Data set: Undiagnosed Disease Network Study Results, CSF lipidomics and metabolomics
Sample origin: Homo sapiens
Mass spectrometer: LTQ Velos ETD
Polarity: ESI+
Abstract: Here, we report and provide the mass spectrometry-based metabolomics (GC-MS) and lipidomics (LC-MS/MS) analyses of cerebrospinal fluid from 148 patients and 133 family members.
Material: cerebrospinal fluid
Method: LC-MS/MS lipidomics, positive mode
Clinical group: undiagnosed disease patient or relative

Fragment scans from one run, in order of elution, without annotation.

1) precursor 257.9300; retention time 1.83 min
(93.080,10),(99.010,61),(123.012,5),(126.924,6),(152.130,15),(167.113,7),(179.150,5),(186.091,5),(188.136,7),(197.181,4)
(197.948,9),(213.063,28),(214.071,7),(216.943,76),(225.252,7),(226.171,6),(234.858,6),(238.949,9),(240.126,52),(241.256,100)
(242.066,13)

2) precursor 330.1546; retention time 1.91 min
(145.039,5),(165.056,5),(186.123,18),(186.990,5),(207.099,100),(207.902,6),(233.218,6),(244.864,9),(252.955,6),(253.819,7)
(270.221,7),(272.010,11),(273.193,6),(312.271,17),(313.265,22)

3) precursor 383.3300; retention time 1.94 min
(123.053,4),(163.118,7),(171.015,4),(201.118,5),(227.191,4),(239.238,7),(247.188,7),(253.171,13),(257.200,5),(284.870,48)
(322.912,12),(347.006,6),(365.010,100),(366.169,8)

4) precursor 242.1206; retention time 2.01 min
(85.086,12),(115.063,12),(121.121,11),(137.102,9),(142.182,7),(151.179,12),(154.085,25),(168.961,60),(179.090,9),(180.890,18)
(182.125,100),(184.112,47),(194.054,54),(197.108,13),(198.184,17),(200.952,60),(212.255,26),(214.115,11),(218.940,6),(223.242,35)
(225.225,89),(239.136,11)

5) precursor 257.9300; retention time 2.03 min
(95.046,11),(98.983,26),(122.073,6),(135.114,9),(137.176,6),(161.011,4),(172.946,7),(173.871,8),(184.122,10),(195.207,6)
(197.936,16),(200.170,8),(201.176,4),(215.058,7),(222.102,4),(229.165,16),(233.951,5),(234.966,5),(239.142,48),(240.149,79)
(241.117,100)

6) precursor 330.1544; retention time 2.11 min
(145.027,4),(165.064,6),(169.121,8),(184.204,5),(186.018,37),(207.013,100),(251.982,6),(253.026,8),(254.875,6),(270.058,9)
(272.137,11),(284.143,9),(295.215,8),(312.195,36),(313.198,35)

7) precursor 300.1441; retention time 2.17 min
(89.030,4),(97.037,7),(123.095,9),(164.976,11),(168.094,21),(173.027,4),(179.027,4),(180.835,4),(183.228,4),(195.190,5)
(207.262,7),(211.168,19),(212.120,10),(228.049,5),(240.234,14),(241.133,5),(255.129,9),(258.234,6),(265.322,9),(267.813,5)
(268.751,7),(271.176,6),(272.173,5),(282.101,100),(283.114,71),(290.734,9)

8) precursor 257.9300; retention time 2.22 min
(88.120,10),(104.134,6),(113.049,9),(114.110,9),(127.016,5),(142.986,5),(158.906,4),(164.859,7),(166.155,5),(171.106,5)
(177.948,5),(183.096,8),(186.137,5),(194.077,5),(195.044,10),(196.056,5),(197.175,6),(211.070,10),(212.118,12),(216.179,8)
(216.897,5),(222.240,14),(223.161,14),(226.058,5),(229.091,5),(239.168,47),(240.097,100),(241.169,72)

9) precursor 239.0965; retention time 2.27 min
(132.992,21),(165.994,8),(176.969,8),(179.042,4),(192.122,6),(193.078,15),(194.103,5),(195.028,5),(203.088,5),(205.052,58)
(206.030,100),(207.028,12),(210.115,5),(211.088,12),(219.020,6),(220.086,12),(221.065,56),(222.100,6)

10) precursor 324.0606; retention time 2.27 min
(113.000,4),(114.066,63),(127.015,20),(129.020,6),(163.117,8),(164.122,5),(165.031,11),(166.034,6),(167.035,12),(168.039,5)
(191.089,17),(192.096,18),(193.101,9),(195.042,70),(196.045,42),(197.004,5),(197.046,100),(198.006,9),(198.049,35),(209.122,9)
(210.128,20),(249.184,9),(263.133,5),(264.103,4),(277.151,6),(280.173,5),(305.175,4),(306.168,10)

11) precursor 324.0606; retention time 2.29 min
(114.001,18),(183.126,7),(191.208,6),(192.113,8),(195.073,5),(196.044,11),(197.063,8),(198.222,12),(210.191,28),(249.302,6)
(251.207,6),(252.143,8),(264.186,15),(266.310,7),(277.203,12),(278.228,12),(279.241,6),(280.295,15),(281.191,16),(287.241,7)
(288.236,6),(289.156,15),(291.154,5),(292.215,29),(296.281,6),(305.218,56),(306.181,100),(307.102,52)

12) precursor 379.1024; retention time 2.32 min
(163.845,20),(195.041,71),(219.975,19),(245.173,15),(260.107,18),(261.185,19),(321.049,100),(343.784,15)

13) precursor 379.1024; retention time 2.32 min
(250.138,5),(307.194,5),(321.037,100),(347.280,5),(360.220,5),(361.150,21),(362.151,9),(370.791,17)

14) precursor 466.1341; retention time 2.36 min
(114.066,100),(127.015,18),(197.057,9),(227.068,55),(353.076,7),(393.086,4)

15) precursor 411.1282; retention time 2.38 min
(95.123,6),(96.068,5),(104.106,11),(127.015,35),(152.114,5),(184.073,35),(197.057,11),(198.139,8),(227.068,100),(255.157,8)
(274.699,6),(327.183,6),(353.071,13),(368.229,53),(378.716,7),(392.253,8)

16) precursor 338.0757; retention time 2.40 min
(194.970,6),(212.110,9),(240.026,8),(274.278,4),(296.203,7),(302.058,5),(303.344,16),(306.252,4),(320.230,26),(321.123,100)

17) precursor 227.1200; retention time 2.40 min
(114.066,68),(127.015,100),(167.054,6)

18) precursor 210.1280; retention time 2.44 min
(149.079,5),(150.085,18),(151.091,7),(191.090,28),(192.096,100),(193.102,47),(210.129,6)

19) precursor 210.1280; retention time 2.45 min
(191.120,28),(192.089,100),(193.072,48)

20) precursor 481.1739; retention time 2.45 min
(181.026,35),(189.031,21),(245.094,53),(369.050,11),(425.112,100),(481.175,21)

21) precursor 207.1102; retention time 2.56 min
(109.045,5),(115.075,10),(116.121,70),(121.161,8),(122.978,19),(130.067,4),(133.088,12),(134.972,10),(143.029,6),(145.033,7)
(148.990,33),(161.130,23),(163.047,25),(163.989,22),(165.092,39),(165.946,18),(175.094,5),(188.979,100)

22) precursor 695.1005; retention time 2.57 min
(107.117,4),(128.953,9),(133.085,6),(163.848,5),(164.069,5),(175.069,4),(189.976,4),(254.090,10),(343.032,100),(345.062,6)
(375.057,70),(471.060,5),(565.761,4),(621.868,5),(653.166,5)

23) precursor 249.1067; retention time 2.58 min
(136.048,100),(191.069,5),(207.124,12),(249.106,39)

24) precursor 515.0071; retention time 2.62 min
(104.992,34),(186.995,100),(268.998,52)

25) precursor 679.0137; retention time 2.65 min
(104.992,12),(186.995,50),(268.998,100),(350.918,4)

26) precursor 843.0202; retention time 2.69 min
(514.865,29),(596.867,7),(678.865,100),(760.859,38)

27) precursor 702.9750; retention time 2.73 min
(538.847,79),(620.199,10),(620.927,100)

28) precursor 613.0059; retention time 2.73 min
(104.992,11),(144.985,15),(186.995,32),(226.988,100),(241.003,19),(268.998,42)

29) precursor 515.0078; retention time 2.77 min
(104.992,35),(186.995,100),(268.998,46)

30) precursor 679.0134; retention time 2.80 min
(104.992,11),(186.995,48),(268.998,100),(350.918,5)

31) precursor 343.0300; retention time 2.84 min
(123.000,13),(136.926,11),(164.096,10),(169.014,6),(181.040,14),(187.100,18),(194.992,17),(197.065,61),(211.199,37),(212.926,15)
(223.162,15),(240.224,11),(241.095,8),(243.154,7),(253.206,12),(254.867,100),(261.014,19),(267.096,6),(268.084,29),(269.115,33)
(282.275,7),(283.145,22),(307.151,14),(311.125,33),(324.018,20),(325.143,21),(328.397,7),(334.750,11)

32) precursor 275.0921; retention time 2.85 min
(125.057,100),(128.954,9),(143.068,32),(173.024,27),(275.092,14)

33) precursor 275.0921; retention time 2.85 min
(124.964,100),(142.993,13),(172.933,11)

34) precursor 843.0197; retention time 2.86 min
(514.985,36),(597.009,7),(677.707,6),(678.981,100),(759.457,7),(760.939,69),(802.433,6),(813.789,5)

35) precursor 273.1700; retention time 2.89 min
(120.039,5),(123.166,18),(133.156,100),(138.039,5),(138.966,13),(141.070,7),(144.914,6),(169.959,4),(171.144,9),(173.028,7)
(189.035,21),(191.009,5),(195.175,4),(198.083,42),(205.029,25),(207.202,12),(209.117,5),(210.885,5),(213.172,8),(215.248,5)
(230.227,6),(237.191,4),(241.124,13),(245.301,5)

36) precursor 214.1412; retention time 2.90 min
(88.947,13),(95.110,5),(102.053,11),(110.150,9),(123.033,20),(123.985,7),(126.042,8),(132.047,14),(138.032,6),(139.082,14)
(141.110,4),(150.050,25),(151.193,11),(155.088,5),(157.085,14),(158.006,100),(167.125,8),(171.161,12),(172.140,42),(179.068,35)
(182.148,25),(186.150,16),(196.121,88),(197.062,81)

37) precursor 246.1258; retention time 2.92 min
(100.081,9),(105.129,11),(114.022,4),(133.014,13),(135.075,5),(146.160,19),(156.169,5),(156.981,8),(159.994,6),(165.024,12)
(170.801,4),(172.114,12),(174.945,12),(186.175,10),(189.122,7),(198.238,6),(203.143,12),(204.176,10),(205.147,11),(208.092,5)
(214.050,27),(214.885,6),(228.172,57),(229.167,100)

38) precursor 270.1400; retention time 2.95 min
(103.075,4),(210.185,100),(227.212,59),(253.097,6),(253.191,6),(270.139,27)

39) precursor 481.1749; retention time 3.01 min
(181.026,35),(189.031,22),(245.094,55),(369.050,12),(425.112,100),(481.175,22)

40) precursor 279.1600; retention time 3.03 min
(149.023,100),(209.127,6)

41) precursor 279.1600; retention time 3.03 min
(148.933,20),(204.939,100),(261.098,11)

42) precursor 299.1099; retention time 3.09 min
(110.958,5),(122.967,4),(139.034,5),(147.091,5),(179.070,4),(197.083,5),(198.936,10),(200.961,5),(210.111,8),(211.060,15)
(212.984,7),(217.134,5),(225.138,8),(229.160,4),(235.124,7),(237.102,4),(239.137,23),(241.123,5),(243.140,8),(253.107,14)
(255.190,4),(256.249,12),(263.142,9),(267.196,22),(271.162,28),(281.082,100),(282.141,17)

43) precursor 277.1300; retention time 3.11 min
(156.923,9),(202.991,100),(217.248,7),(231.118,20),(245.135,7),(259.201,31)

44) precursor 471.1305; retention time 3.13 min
(123.001,10),(170.166,15),(181.131,11),(227.010,50),(237.109,11),(249.295,10),(251.273,14),(284.872,11),(293.358,12),(335.053,23)
(339.117,18),(341.281,23),(345.196,84),(369.194,17),(373.225,12),(383.107,18),(389.359,12),(396.161,10),(409.855,25),(410.470,10)
(411.155,40),(413.355,25),(435.251,34),(439.268,35),(440.651,28),(452.678,41),(453.335,100),(454.288,81)

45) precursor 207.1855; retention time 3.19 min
(58.888,4),(70.103,4),(85.084,4),(99.062,5),(123.051,9),(133.119,8),(137.036,6),(138.154,7),(145.104,5),(147.082,12)
(149.035,17),(151.112,7),(161.031,16),(163.183,16),(165.056,74),(166.194,19),(175.040,8),(179.152,16),(189.073,100)

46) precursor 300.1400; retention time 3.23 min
(99.115,10),(123.083,12),(145.059,6),(146.088,4),(164.876,23),(168.115,16),(169.199,5),(172.104,14),(186.098,6),(210.193,5)
(212.126,4),(214.129,11),(226.080,5),(237.092,11),(238.130,5),(240.091,18),(241.079,28),(243.286,6),(255.187,9),(257.244,8)
(258.980,6),(264.207,9),(265.172,11),(267.168,11),(268.162,16),(272.214,7),(282.082,78),(283.048,100)

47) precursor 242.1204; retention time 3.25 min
(116.060,10),(128.070,13),(133.999,10),(140.052,13),(143.058,7),(150.084,11),(151.001,12),(152.038,9),(161.190,8),(169.048,9)
(172.171,7),(177.013,11),(178.146,8),(179.088,10),(182.173,43),(182.999,10),(186.056,10),(195.970,20),(197.054,11),(199.193,25)
(201.027,21),(206.131,7),(210.206,30),(214.156,18),(214.962,18),(224.187,100),(225.161,96),(226.085,19)

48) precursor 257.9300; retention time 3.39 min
(88.953,7),(93.111,6),(98.984,5),(118.102,4),(138.055,6),(156.088,12),(158.927,6),(179.202,15),(181.962,7),(183.079,5)
(197.200,7),(199.016,9),(201.101,6),(206.132,6),(212.164,8),(213.179,26),(214.236,45),(215.204,36),(222.228,6),(226.147,13)
(230.133,6),(234.989,7),(239.109,28),(240.143,48),(241.177,100),(241.850,8),(247.878,5)

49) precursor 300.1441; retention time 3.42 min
(86.077,100),(123.045,17),(165.109,4),(168.125,14),(169.151,4),(255.239,6),(283.251,21)

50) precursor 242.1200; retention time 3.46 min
(104.043,6),(123.037,6),(128.007,11),(139.121,4),(141.077,6),(150.115,10),(151.152,6),(153.075,11),(165.083,9),(170.121,7)
(172.106,6),(182.192,16),(183.112,6),(193.044,18),(196.020,5),(199.163,10),(200.219,22),(206.201,4),(207.017,16),(210.188,8)
(214.131,6),(222.983,10),(224.082,70),(225.075,100)

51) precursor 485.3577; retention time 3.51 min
(102.005,6),(184.073,100),(302.096,33),(385.147,24)
